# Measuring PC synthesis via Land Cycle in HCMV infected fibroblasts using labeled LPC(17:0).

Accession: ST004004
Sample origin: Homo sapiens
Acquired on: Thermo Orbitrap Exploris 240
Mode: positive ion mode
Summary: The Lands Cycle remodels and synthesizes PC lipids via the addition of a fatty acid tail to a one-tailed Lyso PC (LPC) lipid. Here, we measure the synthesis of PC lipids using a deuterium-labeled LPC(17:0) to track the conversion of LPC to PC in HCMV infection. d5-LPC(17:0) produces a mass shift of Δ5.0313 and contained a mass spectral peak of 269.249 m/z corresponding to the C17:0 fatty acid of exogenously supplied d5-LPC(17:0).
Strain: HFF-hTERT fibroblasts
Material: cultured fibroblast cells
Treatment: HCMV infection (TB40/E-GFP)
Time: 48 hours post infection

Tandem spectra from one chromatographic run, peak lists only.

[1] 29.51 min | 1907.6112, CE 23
# Peak m/z	height
160.342	97
163.862	73
311.382	83
319.025	77
383.511	77
421.963	73
438.023	80
530.827	78
845.313	74
1526.061	100

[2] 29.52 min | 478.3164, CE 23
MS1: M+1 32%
# Peak m/z	height
58.947	77
65.000	73
65.990	84
110.134	100
132.949	78
179.189	99
197.841	87

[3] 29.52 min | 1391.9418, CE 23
# Peak m/z	height
171.901	89
286.734	80
376.770	87
471.748	100
1274.739	82

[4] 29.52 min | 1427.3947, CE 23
# Peak m/z	height
288.910	89
420.355	87
562.284	97
889.474	94
938.158	100
1085.436	91

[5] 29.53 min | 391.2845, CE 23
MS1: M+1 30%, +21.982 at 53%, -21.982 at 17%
# Peak m/z	height
54.926	88
154.030	93
256.866	100
261.180	94

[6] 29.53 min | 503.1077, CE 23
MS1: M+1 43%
# Peak m/z	height
149.045	63
266.225	28
281.051	28
299.062	100
308.675	28
356.066	27
415.037	98
445.374	29
460.489	31

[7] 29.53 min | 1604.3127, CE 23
# Peak m/z	height
159.447	68
214.444	69
225.167	100
237.178	82
318.801	75
468.118	74
651.151	80

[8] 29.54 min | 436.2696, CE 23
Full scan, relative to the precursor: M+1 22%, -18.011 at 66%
# Peak m/z	height
52.022	82
60.021	100
96.009	86
202.910	85
230.202	87
266.837	94
290.997	91

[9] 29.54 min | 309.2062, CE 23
# Peak m/z	height
141.020	88
172.818	91
182.810	99
307.337	100

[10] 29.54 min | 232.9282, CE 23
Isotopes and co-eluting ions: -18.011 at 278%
# Peak m/z	height
57.999	77
88.978	100
99.035	80
110.048	78

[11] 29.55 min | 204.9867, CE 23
# Peak m/z	height
88.978	35
204.987	100

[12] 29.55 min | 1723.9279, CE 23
# Peak m/z	height
216.640	96
239.806	98
1524.432	100

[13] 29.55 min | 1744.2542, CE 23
# Peak m/z	height
355.820	81
362.075	74
454.259	86
830.793	78
1098.049	100
1327.699	86

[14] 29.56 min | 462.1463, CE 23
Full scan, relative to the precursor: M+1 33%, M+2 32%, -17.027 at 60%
# Peak m/z	height
50.859	82
58.153	82
60.750	76
63.420	92
101.384	98
223.315	89
329.947	80
348.593	100

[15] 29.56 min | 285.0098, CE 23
# Peak m/z	height
54.334	93
79.005	100
95.326	88
157.593	93

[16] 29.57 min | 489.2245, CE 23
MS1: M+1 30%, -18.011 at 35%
# Peak m/z	height
146.045	6
160.059	7
192.890	8
209.007	6
215.252	7
297.961	7
328.663	6
391.463	7
489.225	100

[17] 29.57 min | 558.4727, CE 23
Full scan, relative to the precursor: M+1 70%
# Peak m/z	height
82.999	82
88.978	100
361.922	68
487.766	85

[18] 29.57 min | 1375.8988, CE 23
# Peak m/z	height
173.921	74
264.715	87
550.699	91
987.583	86
1089.977	81
1118.281	86
1165.632	100
1169.303	93

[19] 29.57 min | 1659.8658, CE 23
# Peak m/z	height
157.358	96
185.532	88
199.862	91
350.722	93
434.833	84
477.853	97
485.862	89
886.249	100
960.836	100
1323.304	93

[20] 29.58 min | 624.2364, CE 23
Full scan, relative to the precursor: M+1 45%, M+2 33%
# Peak m/z	height
82.965	87
89.981	89
136.159	91
275.141	100
363.927	94

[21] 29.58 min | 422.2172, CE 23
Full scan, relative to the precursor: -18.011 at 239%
# Peak m/z	height
62.922	88
71.024	98
94.036	82
222.827	93
233.137	93
291.894	100

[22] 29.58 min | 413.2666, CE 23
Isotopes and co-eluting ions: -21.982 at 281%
# Peak m/z	height
124.088	12
136.942	15
240.201	13
246.935	14
255.928	14
413.265	100

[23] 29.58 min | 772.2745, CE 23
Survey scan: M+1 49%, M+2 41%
# Peak m/z	height
102.059	89
106.040	73
135.036	73
138.072	84
155.135	68
182.166	79
224.959	72
402.335	74
436.999	89
439.008	100

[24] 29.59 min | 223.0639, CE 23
# Peak m/z	height
73.910	15
108.135	18
188.163	16
215.025	20
223.064	100

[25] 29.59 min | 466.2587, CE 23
# Peak m/z	height
78.032	86
125.107	96
129.049	100
129.839	83
179.056	86
181.057	82

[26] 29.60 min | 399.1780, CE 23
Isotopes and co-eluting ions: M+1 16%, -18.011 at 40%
# Peak m/z	height
74.018	3
85.897	2
94.918	2
117.885	3
182.895	2
217.761	2
399.178	100

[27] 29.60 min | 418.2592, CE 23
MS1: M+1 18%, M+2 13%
# Peak m/z	height
62.442	97
66.396	96
76.617	96
90.697	84
97.168	81
98.716	100
171.981	93
304.675	93

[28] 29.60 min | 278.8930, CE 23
# Peak m/z	height
64.945	100
70.101	91
223.125	94

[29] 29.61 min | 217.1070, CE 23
# Peak m/z	height
74.994	20
155.070	33
217.107	100

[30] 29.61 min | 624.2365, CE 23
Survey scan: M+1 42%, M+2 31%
# Peak m/z	height
84.083	91
149.960	87
201.808	100
245.131	93
330.803	90
362.084	88
377.433	98
433.113	89
442.354	93
622.019	88
